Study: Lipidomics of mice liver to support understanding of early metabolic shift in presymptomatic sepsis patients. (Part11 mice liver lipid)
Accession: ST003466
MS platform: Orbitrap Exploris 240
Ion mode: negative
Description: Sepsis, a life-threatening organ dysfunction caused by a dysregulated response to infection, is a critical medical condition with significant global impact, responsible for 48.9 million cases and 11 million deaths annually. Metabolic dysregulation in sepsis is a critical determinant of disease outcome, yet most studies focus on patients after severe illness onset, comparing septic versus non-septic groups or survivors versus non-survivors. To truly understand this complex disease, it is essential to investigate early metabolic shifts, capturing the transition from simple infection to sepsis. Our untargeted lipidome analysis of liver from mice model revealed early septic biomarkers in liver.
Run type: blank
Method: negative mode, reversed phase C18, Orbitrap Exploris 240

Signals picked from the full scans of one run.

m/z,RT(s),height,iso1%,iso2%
231.917,793,2.6e5,-,-
217.865,793,2.5e5,-,-
261.892,793,2.1e5,-,-
313.968,793,1.9e5,-,-
205.988,793,1.9e5,-,-
616.223,793,1.7e5,34,53
303.939,793,1.7e5,-,-
221.889,793,1.6e5,-,-
492.109,793,1.6e5,-,-
512.166,793,1.5e5,-,-
361.889,793,1.4e5,-,-
209.834,793,1.4e5,-,-
271.921,793,1.3e5,-,-
349.944,793,1.2e5,-,-
367.906,793,1.2e5,-,-
299.919,793,1.2e5,-,-
228.846,793,1.1e5,-,-
219.892,793,1.1e5,-,-
263.889,793,1.1e5,-,-
626.254,793,9.9e4,-,-
305.936,793,9.7e4,-,-
242.898,793,9.6e4,-,-
297.869,793,9.3e4,-,-
416.074,793,9.1e4,-,-
446.102,793,8.5e4,-,-
365.884,793,7.9e4,-,-
390.872,793,7.6e4,-,-
201.802,793,6.9e4,-,-
566.283,793,6.7e4,-,-
427.858,793,5.9e4,-,-
566.835,794,9.6e4,-,-
493.242,795,6.9e5,-,-
465.247,795,5.8e4,-,-
239.949,796,1.4e5,-,-
494.245,798,1.9e5,24,-
302.899,798,6.6e4,-,-
607.328,799,3.1e5,-,-
491.359,800,2.2e5,-,-
565.281,800,1.4e5,-,-
535.288,800,7.4e4,-,-
346.018,801,2.0e5,19,-
394.892,802,6.4e4,-,-
608.331,802,1.2e5,-,-
599.528,803,6.6e4,-,-
492.362,804,8.8e4,-,-
203.082,804,8.7e4,-,-
626.548,804,8.7e4,-,-
229.921,805,1.1e5,-,-
201.071,805,8.1e4,-,-
232.915,805,1.5e5,-,-
609.557,805,1.0e5,-,-
498.847,805,8.5e4,-,-
327.921,806,7.8e4,-,-
259.934,807,1.1e5,-,-
203.074,809,9.8e4,-,-
712.838,810,9.1e4,-,-
492.898,810,7.7e4,-,-
368.889,811,1.8e5,-,-
370.886,815,7.9e4,-,-
780.825,816,6.8e4,-,-
1174.290,817,1.0e5,90,58
1173.289,817,7.9e4,-,-
310.931,817,4.3e5,-,-
576.863,817,1.7e5,-,-
1243.256,817,1.6e5,105,101
234.912,817,6.0e4,-,-
644.851,818,1.1e5,-,-
530.867,826,7.0e4,-,-
702.810,828,5.9e4,-,-
634.822,834,6.6e4,-,-
300.902,836,1.4e5,-,-
1248.309,836,7.8e4,83,-
1317.276,836,9.5e4,111,-
205.840,839,1.5e5,-,-
637.589,843,5.8e4,-,-
720.372,845,6.2e4,-,-
1391.293,853,6.7e4,115,-
254.917,865,8.0e4,-,-
609.593,891,8.6e4,40,-
378.918,893,4.2e5,7,-
721.415,900,6.5e4,-,-
446.906,923,2.4e5,-,-
514.893,923,2.4e5,-,-
768.709,931,6.4e4,-,-
734.829,935,6.7e4,-,-
640.839,941,1.1e5,-,-
634.890,945,5.8e4,-,-
708.826,950,9.1e4,-,-
385.879,952,5.9e4,-,-
805.623,954,7.1e4,-,-
284.925,954,5.8e4,-,-
436.877,956,1.2e5,-,-
216.937,958,5.9e4,-,-
504.864,965,1.3e5,-,-
598.854,966,6.9e4,-,-
226.966,981,2.2e5,-,-
666.842,988,5.9e4,-,-
395.908,992,9.0e4,-,-
599.870,994,7.1e4,-,-
854.830,1005,6.2e4,-,-
877.663,1010,7.7e4,66,28
920.714,1011,7.6e4,-,-
734.829,1011,5.9e4,-,-
531.883,1012,7.6e4,-,-
329.085,1012,7.3e4,-,-
491.359,1012,2.1e5,33,-
919.708,1014,1.1e5,-,-
352.912,1014,8.6e4,24,-
207.837,1015,9.9e4,-,-
463.896,1018,6.8e4,-,-
572.852,1019,1.3e5,-,-
498.915,1033,7.0e4,-,-
786.842,1044,7.9e4,-,-
589.842,1064,5.9e4,-,-
339.200,1100,1.6e5,-,-
326.188,1110,6.9e4,-,-
377.273,1125,2.3e5,-,-
265.148,1128,6.9e4,-,-
313.880,1129,7.1e4,-,-
311.169,1130,2.9e5,-,-
421.226,1137,1.1e5,-,-
357.877,1140,9.8e4,-,-
325.184,1144,3.1e5,-,-
277.184,1150,8.0e4,-,-
223.985,1151,7.2e4,-,-
297.153,1156,1.3e5,-,-
366.874,1157,7.7e4,-,-
393.171,1158,1.1e5,-,-
228.903,1160,1.2e5,-,-
291.200,1160,6.4e4,-,-
381.958,1160,6.0e4,-,-
255.922,1162,1.3e5,-,-
296.890,1162,2.2e5,-,-
365.140,1167,6.2e4,-,-
298.887,1168,1.4e5,-,-
312.172,1170,6.5e4,-,-
315.877,1171,6.1e4,-,-
288.859,1171,6.1e4,-,-
407.187,1172,6.9e4,-,-
696.783,1173,6.1e4,-,-
315.041,1173,6.6e4,-,-
261.892,1175,8.0e4,-,-
394.891,1176,1.0e5,-,-
364.877,1177,1.3e5,-,-
723.803,1177,5.8e4,-,-
587.826,1183,5.7e4,-,-
379.156,1188,1.0e5,-,-
628.795,1188,7.0e4,-,-
732.816,1189,7.9e4,-,-
323.909,1191,1.8e5,-,-
585.830,1191,6.7e4,-,-
299.919,1195,1.7e5,-,-
517.842,1198,7.3e4,-,-
485.886,1200,6.6e4,-,-
401.925,1202,2.4e5,-,-
231.932,1204,2.5e5,-,-
350.928,1204,5.9e4,-,-
711.837,1204,5.9e4,-,-
704.814,1205,1.6e5,-,-
584.814,1208,6.8e4,-,-
342.969,1208,6.5e4,-,-
560.808,1209,7.7e4,-,-
526.854,1210,1.4e5,-,-
825.823,1210,5.8e4,-,-
638.824,1212,1.0e5,-,-
722.786,1215,6.8e4,-,-
394.891,1216,1.8e5,-,-
384.862,1216,6.1e4,-,-
432.865,1219,1.3e5,-,-
579.872,1219,6.3e4,-,-
461.159,1221,6.9e4,-,-
654.798,1221,6.0e4,-,-
587.827,1221,5.9e4,-,-
230.900,1223,8.8e4,-,-
791.792,1223,6.0e4,-,-
419.319,1225,5.7e4,-,-
500.852,1225,1.5e5,-,-
394.891,1226,1.6e5,-,-
621.861,1226,8.4e4,-,-
530.867,1226,7.0e4,-,-
652.802,1228,8.6e4,-,-
558.811,1228,7.5e4,-,-
626.798,1229,7.0e4,-,-
665.843,1229,6.0e4,-,-
647.859,1230,5.8e4,-,-
265.951,1231,3.0e5,-,-
721.804,1233,8.3e4,-,-
529.869,1233,6.7e4,-,-
447.143,1233,6.5e4,-,-
720.789,1234,7.7e4,-,-
945.824,1234,6.3e4,-,-
910.774,1234,5.8e4,-,-
434.862,1235,8.7e4,-,-
206.994,1235,7.6e4,-,-
326.903,1236,8.9e4,-,-
462.879,1236,8.7e4,-,-
393.894,1237,7.5e4,-,-
390.880,1237,6.3e4,-,-
238.932,1238,5.3e5,-,-
535.289,1238,5.8e4,-,-
